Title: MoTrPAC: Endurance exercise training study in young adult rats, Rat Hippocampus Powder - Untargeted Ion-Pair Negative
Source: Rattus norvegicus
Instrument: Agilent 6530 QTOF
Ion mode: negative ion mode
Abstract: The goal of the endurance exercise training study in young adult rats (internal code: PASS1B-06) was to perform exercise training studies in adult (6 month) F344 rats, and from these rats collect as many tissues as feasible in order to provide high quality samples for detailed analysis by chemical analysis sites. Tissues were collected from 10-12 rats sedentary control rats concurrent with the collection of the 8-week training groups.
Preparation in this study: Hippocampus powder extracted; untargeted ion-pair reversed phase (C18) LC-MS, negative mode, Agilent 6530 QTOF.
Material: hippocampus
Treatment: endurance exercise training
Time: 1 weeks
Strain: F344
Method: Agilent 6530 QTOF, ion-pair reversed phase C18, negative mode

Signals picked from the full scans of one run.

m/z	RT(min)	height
399.324	15.28	9.8e2
1075.694	15.30	3.6e3
227.202	15.30	2.8e3
803.331	15.30	1.9e3
723.382	15.30	1.5e3
806.500	15.30	1.5e3
309.205	15.30	1.2e3
970.137	15.30	1.1e3
526.459	15.30	1.1e3
1117.566	15.30	1.0e3
718.354	15.32	4.2e3
1134.656	15.32	3.3e3
143.992	15.32	3.2e3
950.386	15.32	2.7e3
1131.680	15.32	2.3e3
806.305	15.32	1.9e3
1032.591	15.32	1.8e3
894.256	15.32	1.4e3
605.477	15.32	1.1e3
724.302	15.33	3.6e3
809.281	15.33	2.4e3
540.334	15.33	2.2e3
566.366	15.33	2.1e3
1023.641	15.33	1.6e3
820.516	15.33	1.5e3
141.017	15.33	1.3e3
888.305	15.33	1.2e3
351.220	15.33	1.2e3
205.083	15.33	1.1e3
1045.666	15.35	3.6e3
484.364	15.35	2.5e3
569.341	15.35	1.9e3
1067.649	15.35	1.9e3
544.282	15.35	1.9e3
742.273	15.35	1.8e3
487.341	15.35	1.5e3
982.666	15.35	1.3e3
390.313	15.35	1.1e3
891.280	15.35	1.1e3
979.695	15.35	1.1e3
624.320	15.35	1.0e3
472.237	15.35	1.0e3
1023.485	15.35	9.7e2
699.382	15.35	9.5e2
1152.163	15.37	4.4e3
321.211	15.37	1.9e3
1152.625	15.37	1.8e3
827.253	15.37	1.5e3
769.423	15.37	9.9e2
973.626	15.38	4.4e3
1058.602	15.38	1.9e3
570.336	15.38	1.7e3
1052.333	15.38	1.6e3
1143.581	15.38	1.5e3
561.302	15.38	1.3e3
678.398	15.38	1.2e3
710.423	15.38	1.1e3
912.229	15.38	1.1e3
988.157	15.38	9.7e2
728.645	15.38	9.5e2
728.594	15.38	9.4e2
999.640	15.40	3.2e3
648.250	15.40	2.8e3
282.252	15.40	1.8e3
1076.695	15.40	1.7e3
421.238	15.40	1.5e3
818.206	15.40	1.3e3
903.181	15.40	1.2e3
747.343	15.42	2.6e3
750.318	15.42	2.2e3
729.385	15.42	2.1e3
733.227	15.42	2.1e3
506.324	15.42	1.6e3
835.294	15.42	1.4e3
1178.646	15.42	1.0e3
748.548	15.42	1.0e3
630.376	15.43	2.6e3
1101.709	15.43	1.6e3
744.370	15.43	1.6e3
1084.620	15.43	1.6e3
774.564	15.43	1.5e3
1071.683	15.43	1.1e3
713.401	15.43	1.1e3
832.320	15.43	1.1e3
682.383	15.43	1.0e3
696.381	15.43	1.0e3
1095.207	15.43	9.5e2
633.354	15.45	2.8e3
395.249	15.45	1.3e3
930.585	15.45	1.3e3
328.197	15.45	1.0e3
655.473	15.47	3.3e3
511.306	15.47	2.8e3
933.559	15.47	2.4e3
821.434	15.47	1.2e3
1018.538	15.47	9.5e2
907.540	15.47	9.5e2
1178.179	15.48	3.7e3
677.456	15.48	3.5e3
491.240	15.48	3.0e3
678.456	15.48	2.5e3
435.253	15.48	1.6e3
576.216	15.48	1.6e3
696.375	15.48	1.6e3
984.151	15.48	1.1e3
925.252	15.48	9.9e2
509.146	15.48	9.9e2
494.214	15.50	3.7e3
253.217	15.50	2.6e3
681.322	15.50	2.3e3
1094.204	15.50	1.8e3
570.332	15.50	1.5e3
335.220	15.50	1.4e3
439.276	15.50	1.4e3
984.995	15.50	1.2e3
552.339	15.50	1.1e3
1010.227	15.50	1.0e3
769.275	15.52	3.4e3
854.253	15.52	2.7e3
939.230	15.52	2.0e3
681.370	15.52	1.8e3
338.194	15.52	1.5e3
608.321	15.52	1.5e3
1024.207	15.52	1.2e3
811.599	15.52	1.1e3
606.238	15.53	2.8e3
691.213	15.53	2.2e3
776.192	15.53	2.0e3
725.325	15.53	1.8e3
1194.155	15.53	1.2e3
572.324	15.53	1.2e3
704.413	15.53	1.1e3
707.388	15.53	9.4e2
521.261	15.55	3.3e3
861.169	15.55	1.8e3
906.578	15.55	1.8e3
946.149	15.55	1.8e3
579.438	15.55	1.4e3
883.540	15.55	1.3e3
483.299	15.55	1.2e3
1116.101	15.55	1.2e3
518.285	15.55	1.1e3
537.317	15.55	1.1e3
496.308	15.55	9.5e2
930.503	15.55	9.4e2
485.144	15.57	4.2e3
558.164	15.57	3.1e3
634.221	15.57	2.4e3
637.193	15.57	1.8e3
762.505	15.57	1.7e3
910.558	15.57	1.5e3
568.315	15.57	1.0e3
925.537	15.57	1.0e3
552.217	15.58	4.4e3
799.411	15.58	4.1e3
549.242	15.58	3.8e3
558.261	15.58	3.8e3
796.436	15.58	3.6e3
555.190	15.58	3.5e3
609.277	15.58	3.2e3
1037.680	15.58	2.3e3
716.233	15.58	2.3e3
1040.655	15.58	2.3e3
726.389	15.58	1.9e3
971.864	15.58	1.8e3
793.460	15.58	1.7e3
886.196	15.58	1.3e3
782.568	15.58	1.3e3
640.168	15.58	1.3e3
1031.123	15.58	1.2e3
643.238	15.58	1.1e3
799.500	15.58	9.5e2
390.268	15.60	3.4e3
631.258	15.60	2.5e3
546.289	15.60	1.5e3
609.349	15.60	1.4e3
1049.843	15.60	1.2e3
722.170	15.60	1.1e3
461.268	15.60	1.0e3
484.283	15.60	1.0e3
542.324	15.60	9.6e2
511.306	15.62	3.4e3
541.328	15.62	1.7e3
874.502	15.63	2.0e3
983.649	15.63	1.2e3
812.587	15.63	1.1e3
520.313	15.63	1.1e3
1032.565	15.65	4.0e3
947.585	15.65	3.6e3
571.338	15.65	3.5e3
1117.542	15.65	2.8e3
873.503	15.65	2.1e3
361.237	15.65	1.6e3
711.283	15.65	1.3e3
606.377	15.65	1.1e3
1153.601	15.65	9.8e2
630.289	15.65	9.4e2
279.234	15.67	3.8e3
626.308	15.67	2.8e3
822.610	15.67	2.2e3
605.455	15.67	2.1e3
572.333	15.67	1.7e3
714.258	15.67	1.6e3
364.211	15.67	1.5e3
796.260	15.67	9.7e2
568.356	15.68	2.9e3
402.297	15.68	1.2e3
537.322	15.68	1.0e3
389.301	15.70	3.6e3
564.368	15.70	3.0e3
629.282	15.70	2.3e3
737.297	15.70	1.3e3
438.299	15.70	1.2e3
656.315	15.70	1.1e3
552.372	15.70	1.0e3
634.339	15.72	2.3e3
112.986	15.72	1.4e3
937.534	15.72	9.5e2
409.268	15.73	1.4e3
651.079	15.73	1.1e3
739.418	15.73	9.5e2
540.365	15.75	3.2e3
923.527	15.75	1.3e3
822.274	15.75	1.2e3
621.339	15.75	1.1e3
480.310	15.77	4.0e3
805.443	15.77	1.9e3
627.433	15.77	1.6e3
628.322	15.77	1.4e3
914.500	15.77	1.2e3
713.296	15.77	9.4e2
952.402	15.78	2.7e3
883.251	15.78	1.1e3
755.307	15.80	3.0e3
925.261	15.80	2.5e3
1010.239	15.80	2.2e3
587.360	15.80	1.6e3
465.316	15.80	1.4e3
760.594	15.80	1.0e3
491.324	15.80	1.0e3
798.276	15.80	9.9e2
486.876	15.82	2.6e3
634.268	15.82	1.3e3
806.615	15.82	1.0e3
549.289	15.82	9.5e2
389.308	15.83	3.9e3
415.307	15.83	2.1e3
506.326	15.83	1.9e3
390.310	15.83	1.9e3
908.533	15.83	1.1e3
882.614	15.83	1.1e3
771.441	15.83	1.0e3
329.249	15.85	2.9e3
824.290	15.85	1.1e3
750.071	15.85	1.1e3
484.276	15.85	1.1e3
569.359	15.87	4.4e3
1032.369	15.87	2.0e3
868.065	15.87	1.6e3
567.381	15.87	1.5e3
414.227	15.87	1.3e3
411.251	15.87	1.0e3
642.332	15.87	9.6e2
450.301	15.88	1.3e3
877.498	15.88	1.2e3
433.333	15.88	1.2e3
495.300	15.88	1.1e3
611.370	15.90	3.4e3
305.248	15.90	3.0e3
715.416	15.90	2.9e3
566.383	15.90	2.5e3
596.358	15.90	1.8e3
474.979	15.90	1.2e3
800.393	15.90	1.1e3
698.426	15.92	1.4e3
909.267	15.92	1.1e3
905.515	15.92	1.0e3
948.527	15.92	1.0e3
580.118	15.92	9.4e2
701.401	15.93	1.8e3
610.376	15.93	1.7e3
898.508	15.93	1.2e3
905.197	15.95	4.3e3
990.177	15.95	3.0e3
1075.152	15.95	2.9e3
552.353	15.95	2.4e3
574.333	15.95	1.3e3
562.312	15.97	3.3e3
1160.132	15.97	1.9e3
410.163	15.97	1.1e3
644.317	15.97	1.1e3
1173.628	15.98	1.7e3
647.295	15.98	1.4e3
543.304	15.98	9.4e2
749.359	16.00	2.6e3
1003.672	16.00	2.5e3
1088.650	16.00	1.9e3
562.358	16.00	1.7e3
823.613	16.00	1.5e3
746.383	16.00	1.3e3
1105.740	16.00	1.1e3
486.379	16.00	1.0e3
753.331	16.00	9.7e2
508.340	16.02	1.8e3
143.992	16.02	1.3e3
568.362	16.02	1.2e3
834.337	16.02	1.1e3
586.219	16.03	1.7e3
837.310	16.03	1.3e3
949.538	16.03	9.9e2
860.600	16.05	3.3e3
863.574	16.05	2.8e3
752.333	16.05	2.3e3
506.325	16.05	2.2e3
507.192	16.05	1.7e3
945.577	16.05	1.4e3
811.677	16.05	1.3e3
948.551	16.05	1.2e3
615.459	16.07	4.2e3
425.188	16.07	3.4e3
618.433	16.07	3.2e3
504.218	16.07	2.8e3
923.866	16.07	1.3e3
501.244	16.08	2.3e3
437.145	16.08	1.6e3
589.196	16.08	1.5e3
812.682	16.08	1.1e3
586.531	16.08	1.0e3
806.622	16.08	9.7e2
781.325	16.12	1.6e3
866.301	16.12	1.6e3
545.283	16.12	1.1e3
696.343	16.13	1.8e3
1036.256	16.13	1.4e3
1121.227	16.13	1.1e3
1039.234	16.15	1.0e3
644.450	16.15	1.0e3
641.473	16.15	1.0e3
496.305	16.15	9.5e2
951.278	16.16	1.4e3
528.475	16.16	1.1e3
609.485	16.16	1.0e3
635.502	16.18	4.3e3
416.242	16.18	4.0e3
451.203	16.18	3.6e3
667.488	16.18	3.1e3
413.267	16.18	2.4e3
669.459	16.18	1.2e3
732.453	16.18	1.2e3
889.581	16.18	1.1e3
618.181	16.18	1.0e3
530.232	16.20	3.0e3
670.462	16.20	2.8e3
611.542	16.20	2.1e3
527.257	16.20	2.0e3
533.207	16.20	1.7e3
949.881	16.20	1.4e3
889.726	16.20	1.2e3
312.172	16.20	1.1e3
615.209	16.20	9.6e2
544.281	16.21	2.1e3
1122.996	16.21	1.6e3
536.185	16.21	1.2e3
752.466	16.21	1.1e3
1124.206	16.23	1.7e3
463.160	16.23	1.6e3
612.236	16.23	1.3e3
904.557	16.23	1.1e3
568.314	16.25	1.2e3
812.506	16.26	1.2e3
634.270	16.28	3.5e3
804.225	16.28	3.5e3
719.247	16.28	3.4e3
974.179	16.28	2.0e3
1059.157	16.28	1.7e3
1144.135	16.28	1.6e3
671.329	16.28	1.2e3
923.556	16.28	1.1e3
889.202	16.30	3.5e3
546.317	16.30	1.9e3
418.300	16.30	1.2e3
269.249	16.33	1.3e3
491.329	16.33	9.6e2
396.146	16.35	1.3e3
629.448	16.35	1.3e3
882.508	16.35	1.2e3
933.538	16.35	1.1e3
886.570	16.35	1.1e3
490.332	16.36	1.2e3
492.321	16.38	1.8e3
1038.017	16.38	1.7e3
569.356	16.38	1.6e3
484.274	16.38	1.1e3
826.491	16.38	1.0e3
444.316	16.40	2.4e3
1060.503	16.40	1.1e3
316.921	16.41	2.0e3
953.041	16.41	1.9e3
1077.141	16.41	1.0e3
889.524	16.43	1.6e3
